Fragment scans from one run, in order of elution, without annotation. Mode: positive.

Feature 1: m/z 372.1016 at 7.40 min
```
70.069;113
73.049;425
74.052;121
162.056;160
209.067;133
214.084;113
249.995;107
251.967;560
265.019;142
266.994;236
267.998;999
282.053;252
356.064;246
356.084;300
```

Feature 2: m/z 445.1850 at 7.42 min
```
56.968;38
140.042;46
147.062;34
152.039;52
170.049;582
188.059;108
214.075;223
242.068;658
260.073;72
301.145;36
332.103;323
373.163;285
401.194;63
445.185;999
```

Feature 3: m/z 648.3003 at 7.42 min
```
170.048;101
214.075;85
242.070;229
260.082;28
332.101;130
373.166;120
445.187;999
648.295;29
```

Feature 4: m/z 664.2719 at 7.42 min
```
297.121;64
317.117;71
325.122;41
327.138;45
343.134;130
345.144;77
371.128;61
371.160;39
389.137;185
399.121;37
415.149;53
417.170;62
460.156;64
461.159;999
```

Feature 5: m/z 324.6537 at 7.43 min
```
56.967;167
86.098;447
124.041;67
140.038;186
152.041;66
158.117;988
170.049;955
180.070;78
186.111;82
188.059;180
214.074;395
232.085;88
242.068;999
260.080;158
```

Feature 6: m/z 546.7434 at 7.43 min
```
86.097;358
158.115;484
186.108;131
204.128;275
206.057;369
211.051;280
242.074;999
483.123;282
```

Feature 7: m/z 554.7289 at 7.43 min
```
86.102;369
158.118;999
204.114;605
214.049;465
244.125;83
427.088;547
481.095;349
499.085;592
499.118;355
```

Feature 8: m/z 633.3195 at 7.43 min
```
226.103;340
226.116;107
227.105;469
285.171;323
286.174;323
311.121;75
332.066;77
357.189;241
358.200;134
416.119;87
429.198;73
430.168;279
430.214;999
460.159;137
```

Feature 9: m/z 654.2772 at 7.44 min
```
238.052;96
248.083;777
295.150;43
333.136;54
359.182;42
377.150;116
385.186;54
405.155;114
431.195;999
433.134;62
451.123;42
451.172;100
451.211;383
654.285;165
```

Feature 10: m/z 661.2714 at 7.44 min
```
222.098;89
224.122;89
278.128;299
294.122;474
296.131;129
324.138;108
350.147;112
368.155;229
440.154;94
445.189;284
458.118;240
458.147;637
458.168;859
661.281;999
```

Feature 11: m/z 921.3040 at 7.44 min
```
226.121;51
339.196;249
454.254;578
469.097;513
515.073;999
717.211;181
718.166;408
718.192;858
718.217;450
```

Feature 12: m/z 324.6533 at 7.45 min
```
56.968;120
86.098;380
124.043;71
140.040;137
158.119;851
170.049;999
186.112;91
188.059;171
204.122;78
214.076;323
232.084;78
242.071;762
260.081;122
301.144;87
```

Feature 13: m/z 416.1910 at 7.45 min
```
70.068;348
110.072;999
156.076;225
215.139;298
223.115;337
229.153;509
230.158;547
242.072;175
251.116;373
282.197;227
283.181;304
303.144;668
398.187;585
416.197;598
```

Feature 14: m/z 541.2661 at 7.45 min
```
70.070;360
132.080;129
136.075;392
160.079;47
197.092;157
219.123;166
226.114;112
266.054;122
279.135;999
338.149;275
445.102;158
451.139;238
```

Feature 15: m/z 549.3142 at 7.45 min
```
142.083;173
187.103;437
201.122;185
213.126;170
215.102;192
245.110;341
251.074;184
257.076;233
268.089;190
273.166;432
328.187;158
346.145;378
346.198;999
461.166;187
```

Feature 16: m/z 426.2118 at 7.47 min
```
86.097;219
158.118;999
170.049;666
186.114;79
188.060;140
204.124;272
214.076;267
233.130;84
242.071;604
260.084;125
332.100;361
342.160;114
373.167;430
390.178;182
```

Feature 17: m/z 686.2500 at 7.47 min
```
181.012;54
280.025;81
282.049;96
339.106;42
349.102;43
411.111;127
411.132;70
453.142;231
482.125;163
482.155;50
483.094;63
483.146;999
614.224;113
614.248;64
```

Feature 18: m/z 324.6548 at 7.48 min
```
56.968;113
86.098;406
124.043;59
140.038;87
152.041;113
158.118;721
159.119;73
170.047;999
180.074;93
188.055;134
204.122;110
214.075;424
242.070;806
260.077;66
```

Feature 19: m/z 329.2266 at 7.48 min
```
70.068;999
71.070;417
86.099;157
98.984;240
160.074;230
169.133;331
170.050;507
170.136;424
171.091;298
197.129;147
213.098;152
215.137;561
216.139;706
242.066;273
```

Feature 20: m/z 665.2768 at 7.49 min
```
301.153;95
309.102;77
315.123;67
317.121;101
343.137;89
344.135;113
372.146;89
389.138;165
390.137;166
400.123;101
415.143;68
460.140;67
461.148;467
462.161;999
```

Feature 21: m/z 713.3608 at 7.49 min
```
147.077;52
217.140;46
226.118;88
227.112;27
229.161;28
244.129;307
245.126;63
452.216;26
469.246;188
470.245;110
510.142;27
510.179;34
566.308;24
713.360;999
```

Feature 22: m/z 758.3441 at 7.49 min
```
147.077;76
217.137;62
222.092;49
240.098;115
244.130;999
257.119;45
368.158;295
372.183;81
391.203;46
487.216;82
487.238;72
515.223;148
555.277;44
758.340;384
```

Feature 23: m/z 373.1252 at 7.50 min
```
73.050;230
84.046;136
86.098;303
207.015;148
250.969;184
250.992;174
252.965;266
260.158;166
266.059;147
267.009;335
267.998;190
268.996;999
283.046;195
357.073;510
```

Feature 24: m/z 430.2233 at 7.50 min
```
129.060;50
174.066;58
188.094;75
201.125;62
220.129;65
226.105;999
227.063;66
227.110;921
242.069;51
245.127;103
271.100;90
274.110;54
412.175;67
412.218;134
```

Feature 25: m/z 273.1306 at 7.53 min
```
70.069;80
79.063;76
86.099;39
124.993;47
128.056;72
128.947;72
149.103;234
163.127;81
171.092;83
181.049;86
199.105;60
227.112;160
255.112;102
273.131;999
```

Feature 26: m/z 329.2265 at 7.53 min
```
70.067;999
71.069;302
72.083;94
73.083;89
98.984;191
169.133;404
170.059;126
170.137;419
197.130;112
198.129;172
215.137;158
216.142;506
232.173;108
242.059;80
```

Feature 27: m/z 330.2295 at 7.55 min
```
70.068;999
71.068;427
72.084;235
166.091;356
169.135;270
170.132;270
173.132;364
215.138;642
216.144;542
217.147;543
239.116;499
284.082;233
284.132;388
312.163;326
```

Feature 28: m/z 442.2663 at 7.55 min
```
86.100;262
116.074;381
144.101;934
164.081;242
173.129;496
183.154;255
200.118;567
211.146;274
229.155;999
237.113;218
243.167;294
269.146;619
309.154;332
442.264;496
```

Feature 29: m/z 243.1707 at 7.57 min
```
55.057;167
57.060;28
70.067;999
72.083;410
116.070;27
144.101;755
243.170;47
```

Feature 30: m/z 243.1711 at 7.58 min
```
55.058;171
57.061;36
70.067;999
72.083;442
116.069;29
144.102;706
```

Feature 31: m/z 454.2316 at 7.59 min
```
70.067;255
84.045;60
115.088;107
116.073;50
129.066;48
173.093;121
197.131;85
198.120;141
214.155;76
226.120;999
229.156;48
242.146;54
339.203;619
437.235;45
```

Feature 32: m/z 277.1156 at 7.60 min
```
55.059;142
70.068;703
84.084;220
86.097;134
127.861;217
144.079;173
186.086;328
186.096;393
187.014;263
188.018;197
197.125;270
231.107;511
235.167;294
277.112;999
```

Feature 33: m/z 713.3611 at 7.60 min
```
70.067;25
130.057;20
147.079;25
198.124;24
217.135;49
226.117;62
244.131;292
245.131;90
386.244;24
442.256;22
469.241;305
470.246;112
695.258;22
713.360;999
```

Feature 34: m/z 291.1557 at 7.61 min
```
60.047;999
68.052;65
70.067;66
81.076;125
86.098;586
132.067;535
132.099;533
142.045;106
155.113;148
160.058;151
185.981;108
189.140;191
231.145;60
273.159;131
```

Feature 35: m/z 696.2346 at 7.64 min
```
145.027;146
177.054;783
195.064;35
309.096;999
405.112;27
441.138;198
573.185;23
```

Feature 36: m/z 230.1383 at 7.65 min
```
57.039;152
86.100;140
131.050;173
131.071;230
148.908;246
157.089;252
158.101;253
172.094;198
172.109;594
172.120;858
180.897;135
182.099;407
201.113;999
202.116;608
```

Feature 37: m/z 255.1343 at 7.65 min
```
56.053;84
70.067;999
84.046;756
144.102;740
160.071;34
181.099;298
209.092;182
237.099;27
255.138;122
```

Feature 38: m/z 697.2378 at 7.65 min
```
145.027;118
146.037;51
177.055;969
178.058;394
292.095;57
309.097;999
310.099;859
379.084;51
427.103;57
441.144;58
442.148;269
529.145;80
547.150;54
547.179;61
```

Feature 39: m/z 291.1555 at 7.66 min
```
60.046;999
86.097;970
128.057;86
132.065;744
132.100;438
142.046;136
150.081;93
160.082;241
173.113;100
189.140;210
201.039;216
217.134;337
230.119;116
248.158;240
```

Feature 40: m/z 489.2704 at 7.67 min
```
70.067;362
86.097;104
126.057;65
183.151;136
211.144;236
217.137;66
245.093;46
245.116;425
279.130;676
342.162;69
342.189;50
376.186;999
471.247;42
489.267;506
```

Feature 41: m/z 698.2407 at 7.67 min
```
145.027;239
146.034;221
177.055;999
178.058;517
179.066;184
309.081;160
309.098;705
310.108;709
311.096;695
428.107;189
442.133;192
443.137;433
456.307;163
476.125;133
```

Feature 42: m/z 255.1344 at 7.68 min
```
56.052;83
70.067;999
84.046;699
116.067;24
132.049;26
132.080;21
144.102;531
160.078;34
181.096;275
209.084;75
209.098;34
```

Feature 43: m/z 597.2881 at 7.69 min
```
70.069;164
183.152;77
229.156;999
240.100;122
352.117;81
357.188;189
358.198;108
368.153;144
469.215;93
482.253;110
500.259;392
551.299;151
569.329;119
579.243;77
```

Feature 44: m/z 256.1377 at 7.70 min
```
56.052;174
70.069;999
71.070;425
84.046;614
85.046;192
142.055;119
144.104;459
145.106;410
165.071;107
181.099;134
182.095;112
210.098;193
224.105;261
238.129;180
```

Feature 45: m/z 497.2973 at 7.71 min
```
55.058;20
70.069;64
72.085;43
144.103;747
243.171;999
244.123;26
479.175;52
479.204;44
479.260;22
497.293;23
```

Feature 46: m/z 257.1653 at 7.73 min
```
51.026;20
70.068;39
72.080;19
77.041;180
91.056;89
93.069;89
103.056;96
109.076;63
121.065;310
135.090;28
137.106;581
144.101;83
209.102;22
257.163;999
```

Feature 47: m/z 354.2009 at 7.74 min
```
128.054;58
138.088;60
142.043;305
145.074;62
152.030;79
166.070;33
179.119;51
197.088;126
211.112;56
241.113;999
264.119;83
295.104;44
310.163;90
336.180;293
```

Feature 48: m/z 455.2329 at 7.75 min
```
70.068;290
84.046;212
115.087;130
116.073;196
155.075;192
197.065;162
199.121;155
225.128;132
226.119;619
227.123;999
247.114;138
339.207;304
340.204;790
438.190;253
```

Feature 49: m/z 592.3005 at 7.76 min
```
70.064;53
118.082;30
120.080;107
203.091;99
203.104;506
209.091;30
221.108;83
233.159;266
261.164;90
293.144;96
390.199;110
390.206;55
515.157;95
592.303;999
```

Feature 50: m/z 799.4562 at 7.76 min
```
130.050;35
147.076;76
173.131;28
201.122;104
227.097;34
227.111;29
233.159;83
244.130;999
332.218;65
332.235;20
468.247;875
```

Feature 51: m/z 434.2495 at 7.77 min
```
130.084;500
145.091;380
158.085;397
161.063;356
176.088;955
193.091;439
209.113;482
219.105;623
237.111;999
257.158;450
263.134;569
275.160;611
303.150;305
303.167;458
```

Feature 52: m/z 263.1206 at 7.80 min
```
80.048;105
127.054;96
128.061;217
143.080;181
144.080;486
153.067;98
154.065;299
155.072;324
156.078;79
167.072;234
168.081;206
170.095;999
182.095;170
199.123;321
```

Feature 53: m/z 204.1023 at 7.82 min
```
117.058;69
130.065;269
131.073;443
132.080;91
140.143;70
144.080;79
145.086;80
146.096;999
160.074;139
161.084;61
174.091;479
175.101;707
176.108;132
204.101;608
```

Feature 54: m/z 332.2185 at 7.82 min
```
55.058;123
72.083;915
74.062;509
86.099;189
128.109;500
132.103;217
138.091;162
173.128;867
187.145;281
197.125;131
201.120;521
215.144;144
233.152;999
243.140;134
```

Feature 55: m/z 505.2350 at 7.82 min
```
84.960;74
230.142;23
249.090;390
267.101;131
277.081;30
295.056;35
295.098;999
313.105;102
421.245;21
487.165;23
505.230;184
```

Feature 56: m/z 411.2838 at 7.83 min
```
70.067;397
72.083;171
116.071;123
169.134;709
197.127;999
211.140;54
215.139;94
249.091;53
267.076;42
295.092;34
296.196;437
311.064;50
312.178;45
312.193;121
```

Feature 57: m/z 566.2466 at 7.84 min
```
209.003;70
210.010;149
254.000;745
264.057;95
267.082;75
283.073;210
295.101;94
310.065;208
311.075;120
356.068;999
418.133;81
474.197;324
520.203;611
566.244;85
```

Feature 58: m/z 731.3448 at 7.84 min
```
209.004;27
211.010;39
267.078;155
311.069;508
473.185;27
474.188;40
475.200;999
477.186;31
493.215;116
521.147;74
521.207;630
521.295;27
685.339;37
713.189;29
```

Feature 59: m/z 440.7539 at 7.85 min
```
154.063;142
167.149;99
193.028;160
193.130;100
208.128;110
211.144;681
230.119;399
249.092;951
250.093;318
267.108;203
335.189;482
335.665;123
335.688;999
416.236;117
```

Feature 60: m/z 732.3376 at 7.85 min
```
249.089;87
267.079;139
311.072;298
312.084;673
475.199;214
476.205;562
478.191;73
494.218;61
521.197;197
521.220;52
522.124;52
522.164;131
522.218;999
522.322;77
```

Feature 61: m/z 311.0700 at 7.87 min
```
96.081;107
123.986;148
125.070;95
126.000;109
151.979;120
152.968;113
169.004;126
193.130;101
209.003;542
209.042;114
211.014;598
214.085;125
237.118;131
267.075;999
```

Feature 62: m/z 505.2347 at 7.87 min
```
84.961;88
249.091;447
267.103;92
295.097;999
313.108;94
421.242;22
459.223;20
505.239;138
```

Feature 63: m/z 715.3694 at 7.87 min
```
249.089;137
267.097;40
295.096;999
313.106;100
459.225;55
505.234;788
523.248;30
715.374;31
```

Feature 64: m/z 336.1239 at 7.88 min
```
84.960;350
120.082;47
157.082;41
191.018;119
224.092;55
225.105;46
249.093;919
250.095;49
251.102;81
267.103;286
274.086;41
295.096;999
313.106;54
313.121;54
```

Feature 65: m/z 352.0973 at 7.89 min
```
123.984;49
126.000;70
136.075;143
153.995;68
181.003;64
193.098;72
209.000;320
209.035;59
211.016;415
237.032;123
253.114;42
265.065;142
267.080;999
311.070;674
```

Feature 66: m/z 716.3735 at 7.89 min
```
249.091;144
250.097;71
295.096;915
296.060;38
296.099;460
313.111;131
314.093;49
459.222;36
505.228;314
506.177;63
506.234;999
524.231;35
570.350;67
698.263;41
```

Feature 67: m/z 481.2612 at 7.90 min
```
198.087;15
225.116;18
253.116;17
331.111;15
334.176;55
389.250;20
389.262;30
417.236;49
417.260;17
445.234;320
463.167;15
463.219;40
463.245;236
481.262;999
```

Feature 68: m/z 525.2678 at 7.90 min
```
181.097;260
183.107;137
191.086;79
200.139;336
207.096;172
208.108;103
209.093;234
323.137;999
391.189;266
408.224;627
436.204;145
436.228;350
507.269;105
525.273;174
```

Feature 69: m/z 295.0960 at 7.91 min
```
84.961;719
103.055;137
120.083;517
121.997;120
124.018;90
148.070;66
149.016;66
149.030;149
173.008;71
192.105;112
249.081;213
249.094;765
267.089;199
295.099;999
```

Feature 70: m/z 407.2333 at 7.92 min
```
86.097;63
164.104;210
196.134;118
210.113;133
212.130;118
230.138;158
245.187;93
255.168;72
258.129;79
323.196;999
325.218;55
353.206;343
371.220;418
389.233;132
```

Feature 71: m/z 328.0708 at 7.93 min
```
70.068;330
72.083;104
110.075;64
125.074;257
148.108;149
153.060;303
183.153;207
209.998;133
210.015;177
211.144;267
227.135;46
242.101;190
253.997;999
310.156;162
```

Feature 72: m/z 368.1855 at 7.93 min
```
70.073;87
86.102;73
91.055;75
110.074;27
175.128;104
198.084;37
211.148;190
212.146;304
251.139;207
253.143;125
255.082;167
255.101;209
322.143;47
368.183;999
```

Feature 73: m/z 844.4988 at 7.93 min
```
237.126;21
336.192;114
337.190;68
433.244;999
434.245;843
```

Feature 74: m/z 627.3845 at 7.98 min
```
70.068;40
72.083;36
169.134;127
170.098;40
188.107;25
197.129;241
215.132;41
215.147;38
217.132;117
244.130;32
296.199;233
312.185;64
411.259;999
627.386;62
```

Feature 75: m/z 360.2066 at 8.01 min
```
70.067;939
72.083;543
84.046;165
86.098;128
102.054;130
120.083;117
132.103;122
197.127;234
201.124;414
213.124;103
217.131;126
229.119;252
243.135;300
263.140;999
```

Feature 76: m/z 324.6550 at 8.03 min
```
56.969;119
86.098;477
124.043;140
140.040;110
152.038;99
158.117;592
170.050;999
180.069;116
188.060;149
204.123;117
214.075;326
242.070;731
260.077;118
301.146;127
```

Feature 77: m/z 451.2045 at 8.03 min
```
158.076;201
174.072;128
246.129;110
248.086;999
263.145;86
269.145;84
285.177;63
287.152;84
313.173;160
341.167;142
359.172;231
385.192;440
413.182;118
431.198;832
```

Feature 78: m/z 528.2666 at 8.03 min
```
70.068;190
86.098;102
158.117;68
203.102;999
204.124;50
214.072;41
242.061;45
316.188;36
325.176;40
374.164;39
445.193;118
446.185;66
510.262;75
528.272;141
```

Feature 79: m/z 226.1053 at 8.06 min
```
113.022;285
180.097;161
193.990;104
194.004;21
210.037;87
226.102;999
```

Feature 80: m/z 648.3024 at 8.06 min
```
170.047;99
214.074;86
242.069;291
260.077;39
301.139;24
329.175;23
332.103;148
373.166;162
445.185;999
648.295;49
```

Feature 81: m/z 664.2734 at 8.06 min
```
297.123;69
299.138;73
317.114;76
325.120;50
327.134;65
343.134;147
345.148;112
371.126;85
373.178;102
389.139;186
415.152;45
417.168;100
460.152;73
461.158;999
```

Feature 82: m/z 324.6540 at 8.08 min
```
56.969;155
86.097;479
124.044;104
140.037;103
152.039;102
158.118;664
170.049;999
180.069;86
188.060;209
204.124;115
214.074;401
232.087;83
242.071;921
260.085;116
```

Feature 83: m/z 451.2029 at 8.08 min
```
156.063;74
158.076;234
174.072;178
200.088;72
202.102;87
246.128;220
248.086;999
285.173;73
313.174;153
341.179;102
359.176;272
385.195;465
413.193;68
431.197;670
```

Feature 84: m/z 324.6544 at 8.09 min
```
56.968;117
86.098;407
108.014;69
124.046;84
132.101;77
140.038;79
152.036;123
158.117;596
170.048;999
188.059;166
214.074;333
242.071;692
260.081;102
301.146;86
```

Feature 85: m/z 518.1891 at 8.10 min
```
158.120;675
177.047;428
177.055;999
186.110;366
201.000;342
217.133;593
242.078;459
302.097;280
315.075;572
370.158;310
373.104;311
444.157;339
458.142;804
518.185;366
```

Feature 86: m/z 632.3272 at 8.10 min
```
185.166;28
226.105;756
267.153;68
285.170;215
303.176;82
313.183;74
357.171;34
357.191;217
429.131;49
429.156;65
429.215;999
614.208;26
614.234;39
632.322;380
```

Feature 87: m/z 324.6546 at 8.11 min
```
56.968;103
86.098;336
122.024;64
124.044;143
132.100;69
142.055;56
158.117;538
170.049;999
180.065;63
188.056;79
204.126;55
214.072;325
232.083;96
242.066;751
```

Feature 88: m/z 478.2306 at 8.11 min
```
70.068;211
127.088;196
155.085;111
159.074;166
217.129;111
240.091;116
257.126;105
263.143;999
275.128;93
320.158;126
416.186;153
442.198;79
460.229;81
478.229;277
```

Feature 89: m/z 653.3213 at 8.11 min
```
172.109;115
242.146;95
255.137;119
283.143;391
301.158;70
317.188;90
337.143;149
397.210;276
414.234;999
450.147;93
450.223;129
522.229;77
636.269;154
653.312;424
```

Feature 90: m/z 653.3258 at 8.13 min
```
70.064;89
172.106;186
186.092;129
255.136;104
260.157;105
283.134;347
283.158;80
284.133;120
397.202;354
411.188;276
414.234;999
450.147;176
450.191;100
599.299;116
```

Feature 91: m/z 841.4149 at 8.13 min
```
226.118;104
244.132;98
245.117;37
354.178;70
389.186;50
470.226;65
488.253;112
581.273;25
597.232;25
597.265;59
598.296;102
638.255;30
838.730;28
841.413;999
```

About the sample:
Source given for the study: vinegar
Mass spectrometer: Agilent 5977B,  TripleTOF5600
Material: commercial vinegar
Data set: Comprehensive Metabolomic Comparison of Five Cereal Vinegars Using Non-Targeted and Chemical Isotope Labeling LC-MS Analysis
